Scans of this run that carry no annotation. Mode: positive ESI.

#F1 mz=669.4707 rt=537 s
# small (0-20%)
184.0740 / 317.2096 / 318.2187 / 373.2355 / 374.2385 / 375.2479 / 376.2538 / 410.2591 / 665.5037 / 666.4329 / 666.5021 / 667.4570 / 667.5042
# large (20-100%)
669.4711

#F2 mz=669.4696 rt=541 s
# small (0-20%)
179.1458 / 184.0729 / 311.2602 / 317.2097 / 318.2108 / 333.2040 / 373.2327 / 375.2510 / 666.3923 / 666.4401 / 666.4990 / 667.3347
# large (20-100%)
667.4537 / 669.4693

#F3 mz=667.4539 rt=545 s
# small (0-20%)
184.0776 / 282.2809 / 317.2088 / 318.2130 / 373.2346 / 374.2380 / 663.4852 / 664.1046 / 664.4447 / 664.4828 / 664.7708 / 665.4429 / 665.4861
# large (20-100%)
667.4552

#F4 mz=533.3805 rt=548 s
# small (0-20%)
195.1008 / 221.1136 / 339.2872 / 531.3750
# large (20-100%)
533.3820

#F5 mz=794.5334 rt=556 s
# small (0-20%)
86.0963 / 146.9812 / 185.0762 / 612.4698 / 613.4753 / 651.5355 / 652.5381 / 736.4597 / 737.4692 / 780.5580 / 794.5319
# large (20-100%)
184.0740 / 611.4655 / 735.4571

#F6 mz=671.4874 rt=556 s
# small (0-20%)
317.2122 / 319.2244 / 333.2039 / 334.2063 / 335.2206 / 373.2360 / 375.2550 / 389.2274 / 391.2433 / 668.4557 / 669.1115
# large (20-100%)
184.0733 / 669.4711 / 671.4853

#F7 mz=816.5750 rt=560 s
# small (0-20%)
86.0970 / 146.9828 / 164.0096 / 185.0768 / 621.4828 / 637.4811 / 638.4835 / 761.4752 / 762.4753 / 771.4929 / 804.5519 / 814.5524 / 816.5754
# large (20-100%)
184.0737

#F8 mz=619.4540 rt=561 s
# small (0-20%)
331.9522 / 335.2172 / 351.9599 / 391.2454 / 393.9707 / 413.9755 / 415.9709 / 455.9862 / 457.9832 / 475.9918
# large (20-100%)
477.9910 / 540.0067 / 558.0164 / 619.4554

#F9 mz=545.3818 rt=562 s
# small (0-20%)
140.0679 / 205.0861 / 206.0845 / 261.1119 / 341.3040
# large (20-100%)
545.3828

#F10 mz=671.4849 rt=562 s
# small (0-20%)
184.0742 / 317.2090 / 319.2240 / 333.2055 / 335.2206 / 375.2527 / 391.2458 / 561.3740 / 668.4582 / 668.7770 / 669.1108 / 669.7886
# large (20-100%)
669.4691 / 671.4851

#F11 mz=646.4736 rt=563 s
# small (0-20%)
109.1013 / 311.2568 / 333.2043 / 336.2282 / 389.2218 / 391.2455 / 392.2456 / 505.3507 / 531.3643 / 643.4544 / 644.0833 / 644.4177
# large (20-100%)
335.2206 / 646.4733

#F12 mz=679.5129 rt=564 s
# small (0-20%)
184.0729 / 313.2734 / 367.2453 / 368.2471 / 421.2134 / 423.2741 / 424.2733 / 505.3498 / 517.3862 / 654.0900 / 676.4733 / 677.3611 / 677.4622
# large (20-100%)
679.5123

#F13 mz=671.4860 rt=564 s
# small (0-20%)
184.0728 / 319.2262 / 333.2054 / 335.2196 / 336.2233 / 337.2724 / 391.2452 / 668.4664 / 668.7783 / 669.1099 / 669.3668 / 669.7787
# large (20-100%)
669.4681 / 671.4871

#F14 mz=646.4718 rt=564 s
# small (0-20%)
184.0754 / 311.2589 / 333.2037 / 336.2202 / 391.2439 / 392.2447 / 505.3541 / 531.3634 / 545.3876 / 643.4460 / 644.0907 / 644.4451
# large (20-100%)
335.2215 / 646.4729

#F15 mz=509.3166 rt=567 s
# small (0-20%)
85.0280
# large (20-100%)
509.3156

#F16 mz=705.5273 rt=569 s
# small (0-20%)
124.9995 / 185.0773 / 186.0758 / 339.2903 / 367.2468 / 368.2515 / 423.2725 / 424.2729 / 702.4901 / 702.8007 / 703.1330 / 703.4709
# large (20-100%)
184.0739 / 705.5287

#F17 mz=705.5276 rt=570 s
# small (0-20%)
86.0961 / 124.9998 / 185.0775 / 186.0781 / 339.2928 / 367.2466 / 423.2726 / 549.3765 / 702.7975 / 703.1384 / 703.4736 / 703.8086
# large (20-100%)
184.0737 / 705.5286

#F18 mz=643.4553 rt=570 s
# small (0-20%)
227.1284 / 311.2604 / 313.2766 / 333.2028 / 334.2094 / 335.2192 / 351.2498 / 389.2314 / 390.2354 / 391.2463 / 392.2508 / 640.0916 / 640.4240
# large (20-100%)
643.4550

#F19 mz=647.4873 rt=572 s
# small (0-20%)
313.2726 / 333.2065 / 334.2039 / 335.2195 / 336.2227 / 391.2458 / 392.2532 / 644.4572 / 645.4670
# large (20-100%)
647.4865

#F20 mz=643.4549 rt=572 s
# small (0-20%)
227.1276 / 277.2163 / 313.2734 / 333.2042 / 334.2095 / 335.2196 / 351.2528 / 389.2287 / 391.2454 / 639.7606 / 640.0920 / 640.4218 / 641.4569
# large (20-100%)
643.4548

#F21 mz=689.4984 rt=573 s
# small (0-20%)
184.0755 / 339.2876 / 341.3050 / 351.2169 / 407.2386 / 563.4003 / 686.4657
# large (20-100%)
687.4790 / 689.4953

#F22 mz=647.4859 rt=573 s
# small (0-20%)
313.2760 / 333.2054 / 334.2106 / 335.2195 / 336.2238 / 389.2318 / 390.2351 / 391.2444 / 392.2486 / 643.4647 / 645.3687
# large (20-100%)
644.4587 / 645.4677 / 647.4863

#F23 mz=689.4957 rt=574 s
# small (0-20%)
184.0742 / 282.2823 / 313.2752 / 339.2876 / 351.2103 / 375.2177 / 405.2311 / 407.2419 / 559.4058 / 563.3845 / 564.3892 / 686.4705
# large (20-100%)
687.4817 / 689.4965

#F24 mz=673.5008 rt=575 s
# small (0-20%)
184.0746 / 333.2038 / 334.2081 / 335.2196 / 336.2225 / 337.2765 / 339.2909 / 391.2481 / 392.2480 / 531.3688 / 669.4714
# large (20-100%)
670.4745 / 671.4858 / 673.5020

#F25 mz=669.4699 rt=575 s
# small (0-20%)
227.1285 / 333.2035 / 334.2082 / 335.2203 / 336.2219 / 337.2729 / 339.2915 / 351.2515 / 389.2303 / 390.2342 / 391.2466 / 509.3871 / 667.4521
# large (20-100%)
669.4714

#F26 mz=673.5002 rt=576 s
# small (0-20%)
184.0737 / 333.2022 / 334.2074 / 335.2202 / 336.2204 / 339.2867 / 389.2325 / 391.2447 / 392.2511 / 629.3755 / 669.4772
# large (20-100%)
670.4738 / 671.4856 / 673.5020

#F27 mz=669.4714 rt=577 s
# small (0-20%)
227.1280 / 228.1325 / 333.2044 / 334.2061 / 335.2193 / 336.2270 / 337.2758 / 339.2893 / 389.2276 / 390.2325 / 391.2441 / 629.3698 / 667.4532
# large (20-100%)
669.4710

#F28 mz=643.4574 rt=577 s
# small (0-20%)
283.2627 / 284.2648 / 311.2611 / 313.2735 / 334.2066 / 335.2188 / 336.2199 / 389.2338 / 390.2366 / 640.4194 / 641.4408 / 641.7432
# large (20-100%)
333.2043 / 643.4561

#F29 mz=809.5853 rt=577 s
# small (0-20%)
86.0966 / 146.9823 / 185.0758 / 601.5189 / 602.5215 / 623.4999 / 624.5030 / 747.4933 / 748.4960 / 749.4984 / 806.5664 / 807.5692 / 809.5804
# large (20-100%)
184.0736

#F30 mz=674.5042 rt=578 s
# small (0-20%)
184.0730 / 333.2047 / 334.2068 / 336.2211 / 339.2895 / 389.2322 / 391.2115 / 391.2452 / 392.2458 / 671.3657
# large (20-100%)
335.2184 / 671.4855 / 672.4885 / 674.5054

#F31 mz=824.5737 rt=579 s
# small (0-20%)
146.9817 / 185.0778 / 637.4775 / 638.4869 / 639.4963 / 641.5140 / 642.5113 / 763.4887 / 765.5059 / 766.5071 / 821.5433 / 822.5618
# large (20-100%)
184.0738 / 824.5753

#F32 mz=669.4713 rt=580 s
# small (0-20%)
227.1321 / 311.2954 / 319.2263 / 333.2036 / 334.2055 / 335.2201 / 337.2747 / 339.2907 / 389.2301 / 390.2333 / 391.2415 / 629.3748 / 667.4639
# large (20-100%)
669.4714

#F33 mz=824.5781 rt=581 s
# small (0-20%)
146.9824 / 185.0785 / 638.4816 / 639.4949 / 641.5099 / 642.5135 / 762.4761 / 763.4861 / 765.5056 / 766.5131 / 821.5546 / 822.5635
# large (20-100%)
184.0738 / 824.5779

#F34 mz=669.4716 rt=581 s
# small (0-20%)
227.1288 / 311.2990 / 331.1855 / 333.2062 / 334.2089 / 335.2179 / 337.2735 / 339.2837 / 389.2342 / 391.2454 / 644.0933 / 666.4783 / 667.4598
# large (20-100%)
669.4702

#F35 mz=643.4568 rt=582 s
# small (0-20%)
227.1275 / 313.2704 / 331.1861 / 333.2067 / 334.2058 / 335.2200 / 387.2132 / 389.2324 / 391.2454 / 489.3561 / 537.3766 / 641.4336 / 641.4739
# large (20-100%)
643.4553

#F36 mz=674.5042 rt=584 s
# small (0-20%)
184.0739 / 333.2039 / 336.2177 / 339.2864 / 391.2454 / 392.2520 / 561.4090 / 563.3951 / 564.3948 / 670.4937
# large (20-100%)
335.2193 / 671.4835 / 672.4874 / 674.5067

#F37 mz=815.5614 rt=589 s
# small (0-20%)
86.0959 / 146.9832 / 185.0773 / 631.5046 / 755.4991 / 756.4943 / 759.4567 / 761.4728 / 780.5479 / 800.5718 / 813.5325
# large (20-100%)
184.0735 / 812.5175 / 815.5652

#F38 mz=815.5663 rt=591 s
# small (0-20%)
86.0965 / 146.9832 / 185.0759 / 631.4995 / 637.4821 / 755.4996 / 756.5027 / 759.4644 / 761.4731 / 780.5599 / 812.5162 / 813.5319
# large (20-100%)
184.0739 / 815.5632

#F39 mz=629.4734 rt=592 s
# small (0-20%)
269.2494 / 283.2643 / 291.1937 / 292.1971 / 297.2855 / 319.2231 / 337.2677 / 375.2521 / 376.2587 / 626.4331 / 626.5704 / 627.5875
# large (20-100%)
627.4619 / 629.4769

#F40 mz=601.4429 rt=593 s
# small (0-20%)
226.9521 / 255.2275 / 285.2500 / 317.2107 / 318.2110 / 373.2361 / 374.2402 / 599.4259
# large (20-100%)
601.4458

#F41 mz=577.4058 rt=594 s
# small (0-20%)
164.9200 / 195.1008 / 321.1689 / 383.3213 / 489.3603 / 574.4922 / 575.5146
# large (20-100%)
575.4250 / 577.4095

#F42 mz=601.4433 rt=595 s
# small (0-20%)
90.9766 / 158.9665 / 195.0961 / 226.9527 / 285.2418 / 317.2086 / 318.2156 / 373.2334 / 473.3076 / 557.4995 / 569.5082 / 599.4218
# large (20-100%)
601.4449

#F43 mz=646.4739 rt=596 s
# small (0-20%)
293.2093 / 313.2735 / 314.2776 / 334.2079 / 335.2212 / 367.2477 / 389.2308 / 390.2370 / 391.2459
# large (20-100%)
333.2046 / 646.4735

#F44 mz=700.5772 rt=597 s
# small (0-20%)
226.9521 / 252.2681 / 282.2789 / 502.4993 / 520.5117 / 521.5119 / 682.5637 / 698.5647
# large (20-100%)
184.0750 / 264.2694 / 265.2730 / 697.5025 / 698.5082 / 700.5861

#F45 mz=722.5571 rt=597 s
# small (0-20%)
361.2759 / 540.4730 / 577.5195 / 579.5186 / 655.4853 / 656.4960 / 664.4561 / 719.4912 / 719.5550 / 719.9938 / 720.5010
# large (20-100%)
184.0743 / 578.5233 / 722.5544

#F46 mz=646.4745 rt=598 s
# small (0-20%)
293.2108 / 313.2732 / 314.2786 / 334.2064 / 335.2170 / 339.2915 / 389.2297 / 390.2299 / 391.2501 / 643.4353 / 643.4911 / 644.4894
# large (20-100%)
333.2050 / 646.4731

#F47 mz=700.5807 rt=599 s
# small (0-20%)
146.9817 / 184.0737 / 252.2695 / 265.2722 / 282.2797 / 502.5002 / 520.5110 / 521.5123 / 682.5605 / 698.5020 / 698.5755
# large (20-100%)
264.2693 / 697.5035 / 700.5861

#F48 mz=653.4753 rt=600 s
# small (0-20%)
317.2094 / 318.2122 / 319.2179 / 337.2736 / 338.2796 / 373.2353 / 374.2392 / 651.4614
# large (20-100%)
653.4753

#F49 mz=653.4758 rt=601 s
# small (0-20%)
226.9514 / 317.2097 / 318.2125 / 319.2155 / 337.2732 / 373.2346 / 374.2415 / 650.4935 / 651.4625
# large (20-100%)
653.4749

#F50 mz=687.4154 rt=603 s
# small (0-20%)
683.7914 / 684.1242 / 684.4369 / 685.2974
# large (20-100%)
184.0726 / 685.4360 / 687.4175

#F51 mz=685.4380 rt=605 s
# small (0-20%)
184.0747 / 682.4589 / 682.5062 / 682.5723 / 683.3702 / 683.5834 / 683.7947
# large (20-100%)
682.7922 / 683.1285 / 683.4559 / 685.4387

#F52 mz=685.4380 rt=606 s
# small (0-20%)
184.0744 / 226.9529 / 283.2633 / 311.2901 / 335.2173 / 682.5174 / 682.5875 / 683.5556 / 683.7963
# large (20-100%)
682.7961 / 683.1241 / 683.4642 / 685.4370

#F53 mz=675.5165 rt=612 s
# small (0-20%)
184.0751 / 226.9516 / 264.2693 / 282.2782 / 335.2160 / 363.2562 / 391.2429 / 392.2516 / 549.3164 / 605.3875 / 661.4322 / 672.4896
# large (20-100%)
673.5023 / 675.5165

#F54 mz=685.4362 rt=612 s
# small (0-20%)
184.0740 / 335.2192 / 629.4725 / 682.5151 / 682.5871 / 683.4595 / 683.5225 / 683.5756
# large (20-100%)
682.7955 / 683.1265 / 683.7979 / 685.4387

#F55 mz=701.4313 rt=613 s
# small (0-20%)
146.9817 / 158.9662 / 226.9532 / 363.2537 / 632.4992 / 641.4254 / 697.7994 / 698.4296 / 698.4993 / 698.5727
# large (20-100%)
184.0729 / 631.4929 / 699.5167 / 701.4323

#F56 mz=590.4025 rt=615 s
# small (0-20%)
142.9376 / 252.8758
# large (20-100%)
587.5477 / 588.5539 / 590.3992

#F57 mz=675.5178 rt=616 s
# small (0-20%)
184.0744 / 226.9510 / 282.2805 / 335.2183 / 336.2236 / 391.2453 / 392.2505 / 653.7783 / 654.4797 / 672.3920 / 672.4916 / 673.3887 / 673.4984
# large (20-100%)
675.5175

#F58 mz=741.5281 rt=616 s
# small (0-20%)
164.0084 / 335.2171 / 461.2862 / 577.5232 / 597.4871 / 599.5021 / 600.5082 / 604.5374 / 653.4775 / 675.5283 / 716.8167 / 739.5184
# large (20-100%)
603.5359 / 741.5303

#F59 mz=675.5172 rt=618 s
# small (0-20%)
184.0727 / 226.9550 / 265.9589 / 334.2112 / 335.2190 / 336.2231 / 341.3085 / 391.2431 / 392.2484 / 672.3873 / 672.4832 / 673.4995 / 673.8020
# large (20-100%)
675.5173

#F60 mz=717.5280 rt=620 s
# small (0-20%)
335.2216 / 336.2224 / 383.3203 / 461.2833 / 462.2964 / 577.5187 / 578.5219 / 579.5305 / 629.4678 / 669.4105 / 714.4974
# large (20-100%)
184.0744 / 715.5126 / 717.5279

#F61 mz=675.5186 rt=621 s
# small (0-20%)
184.0739 / 226.9494 / 265.9626 / 282.2771 / 333.2108 / 335.2203 / 336.2188 / 389.2341 / 390.2367 / 391.2469 / 672.8058 / 673.1230
# large (20-100%)
673.5032 / 675.5162

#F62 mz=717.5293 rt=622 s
# small (0-20%)
184.0718 / 226.9551 / 333.2001 / 335.2224 / 455.2044 / 461.2789 / 497.2803 / 578.5256 / 660.3542 / 661.3646 / 669.4067
# large (20-100%)
577.5208 / 715.5082 / 717.5236

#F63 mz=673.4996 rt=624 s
# small (0-20%)
184.0722 / 226.9518 / 265.9631 / 333.2000 / 389.2293 / 390.2313 / 652.5793 / 670.4647 / 671.3813 / 671.4686 / 671.6924
# large (20-100%)
673.5024

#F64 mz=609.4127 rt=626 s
# small (0-20%)
129.9898 / 151.1107 / 227.2005 / 256.2390 / 277.2167 / 284.2644 / 311.2933 / 313.2729
# large (20-100%)
255.2323 / 283.2633 / 609.4169

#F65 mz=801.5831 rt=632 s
# small (0-20%)
146.9811 / 335.2219 / 489.3527 / 545.3374 / 619.4647 / 677.4695 / 743.4568 / 747.4896 / 783.5770 / 784.5883 / 799.8621
# large (20-100%)
184.0732 / 799.5701 / 801.5858

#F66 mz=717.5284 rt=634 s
# small (0-20%)
184.0720 / 239.2392 / 335.2200 / 336.2234 / 383.3132 / 384.3215 / 461.2841 / 462.2894 / 578.5128 / 629.4785 / 630.4769 / 715.5195 / 715.5629
# large (20-100%)
717.5281

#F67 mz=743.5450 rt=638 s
# small (0-20%)
164.0079 / 226.9533 / 265.9632 / 335.2193 / 336.2233 / 409.3176 / 461.2957 / 527.4106 / 655.4934 / 656.4950 / 721.8310 / 741.4653 / 741.5374
# large (20-100%)
743.5445

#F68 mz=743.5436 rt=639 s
# small (0-20%)
90.9783 / 121.1001 / 226.9518 / 265.9627 / 335.2177 / 409.3301 / 461.2862 / 599.5038 / 600.5022 / 603.5375 / 604.5394 / 655.4939
# large (20-100%)
741.5250 / 743.5457

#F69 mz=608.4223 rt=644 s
# small (0-20%)
129.9873 / 158.9646 / 197.9752 / 200.9529 / 226.9527 / 227.2009 / 255.2310 / 265.9626 / 283.2631 / 284.2673 / 605.4020
# large (20-100%)
608.4219

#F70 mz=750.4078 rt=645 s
# small (0-20%)
146.9830 / 361.2740 / 710.2479 / 710.3025 / 711.2568 / 712.3837 / 713.3826
# large (20-100%)
709.3807 / 710.3848 / 711.3807

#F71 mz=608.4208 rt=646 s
# small (0-20%)
90.9751 / 129.9879 / 158.9635 / 197.9745 / 200.9544 / 226.9516 / 256.2357 / 265.9636 / 605.4161
# large (20-100%)
255.2315 / 283.2650 / 608.4221

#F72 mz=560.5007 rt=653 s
# small (0-20%)
559.4204 / 559.4594 / 559.5191 / 560.3664
# large (20-100%)
560.5020

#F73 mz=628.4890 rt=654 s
# small (0-20%)
90.9769 / 226.9496 / 241.2157 / 255.2307 / 269.2483 / 270.2555 / 283.2649 / 284.2682 / 297.2798 / 560.4089 / 562.5090 / 626.5700
# large (20-100%)
560.5029 / 561.5058

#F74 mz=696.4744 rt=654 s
# small (0-20%)
158.9660 / 226.9544 / 561.4271 / 562.5038
# large (20-100%)
560.5015 / 561.5043

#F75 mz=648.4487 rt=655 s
# small (0-20%)
147.1145 / 158.9661 / 226.9530 / 264.2730 / 347.1759 / 441.2888 / 560.5037 / 575.4467
# large (20-100%)
648.4451

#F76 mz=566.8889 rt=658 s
# small (0-20%)
90.9767 / 129.9906 / 227.9560 / 250.2509 / 263.2557 / 264.2678 / 265.2711 / 280.2622 / 282.2787
# large (20-100%)
158.9646 / 226.9517 / 262.2537

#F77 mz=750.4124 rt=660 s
# small (0-20%)
133.1038 / 146.9818 / 226.9509 / 279.2715 / 361.2740 / 364.2603 / 386.2773 / 607.5128 / 712.3812 / 747.5469
# large (20-100%)
385.2735 / 709.3815 / 710.3832 / 711.3790

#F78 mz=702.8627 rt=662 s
# small (0-20%)
90.9774 / 184.0734 / 227.9560 / 265.9661 / 294.9446 / 319.2231 / 339.2952 / 362.9259 / 430.9110 / 445.2836 / 613.4781 / 614.4777
# large (20-100%)
158.9626 / 226.9523

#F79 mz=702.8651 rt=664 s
# small (0-20%)
90.9758 / 184.0733 / 227.9574 / 265.9648 / 294.9380 / 319.2256 / 339.2879 / 362.9335 / 430.9127 / 445.2890 / 639.5018
# large (20-100%)
158.9642 / 226.9514

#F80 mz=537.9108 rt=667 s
# small (0-20%)
158.9640 / 198.9553 / 264.2693 / 267.2836 / 285.3000 / 302.3083 / 504.5100
# large (20-100%)
129.9888 / 256.2647 / 265.9645 / 266.2851 / 284.2963 / 522.5245 / 523.5303

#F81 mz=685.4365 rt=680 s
# large (20-100%)
685.4362

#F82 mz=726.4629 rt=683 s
# small (0-20%)
687.4424 / 688.4470 / 703.4401
# large (20-100%)
685.4355 / 686.4396

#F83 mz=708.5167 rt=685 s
# small (0-20%)
184.0753 / 226.9527 / 265.9635 / 439.2058 / 639.5021 / 687.1386
# large (20-100%)
495.2673 / 496.2695 / 551.3260 / 552.3336 / 607.3920 / 608.3951 / 663.4553 / 664.4542

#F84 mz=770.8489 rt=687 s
# small (0-20%)
90.9753 / 120.9660 / 158.9649 / 164.0081 / 184.0731 / 265.9608 / 279.2666 / 294.9390 / 362.9252 / 430.9138 / 629.4874 / 727.4669 / 728.4685
# large (20-100%)
226.9518

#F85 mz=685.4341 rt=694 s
# small (0-20%)
158.9652 / 265.9679 / 616.5021 / 619.5287
# large (20-100%)
615.4969 / 685.4366

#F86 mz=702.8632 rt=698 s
# small (0-20%)
90.9770 / 129.9892 / 184.0760 / 228.9585 / 265.9629 / 294.9386 / 339.2919 / 362.9265 / 430.9123
# large (20-100%)
158.9641 / 226.9513

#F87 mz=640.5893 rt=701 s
# small (0-20%)
129.9878 / 158.9664 / 256.2330 / 262.2523 / 265.9612 / 284.2679 / 309.2771 / 312.2963 / 637.6888 / 638.5780
# large (20-100%)
255.2332 / 283.2634 / 311.2923 / 640.5811

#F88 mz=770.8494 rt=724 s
# small (0-20%)
120.9654 / 164.0082 / 184.0743 / 265.9631 / 362.9269 / 385.2746 / 430.9142 / 626.5133 / 627.5306 / 629.4853 / 728.4662
# large (20-100%)
158.9649 / 226.9519 / 727.4659

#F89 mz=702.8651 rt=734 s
# small (0-20%)
86.0977 / 90.9765 / 124.9993 / 146.9810 / 158.9642 / 185.0782 / 227.9543 / 264.2678 / 288.9228 / 339.2886 / 362.9254
# large (20-100%)
184.0742 / 226.9520

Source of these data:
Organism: Mus musculus
MS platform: impact
Preparation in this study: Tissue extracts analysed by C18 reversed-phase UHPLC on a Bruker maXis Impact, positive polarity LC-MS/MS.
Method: C18 RP-UHPLC positive maXis Impact
Material: uterus
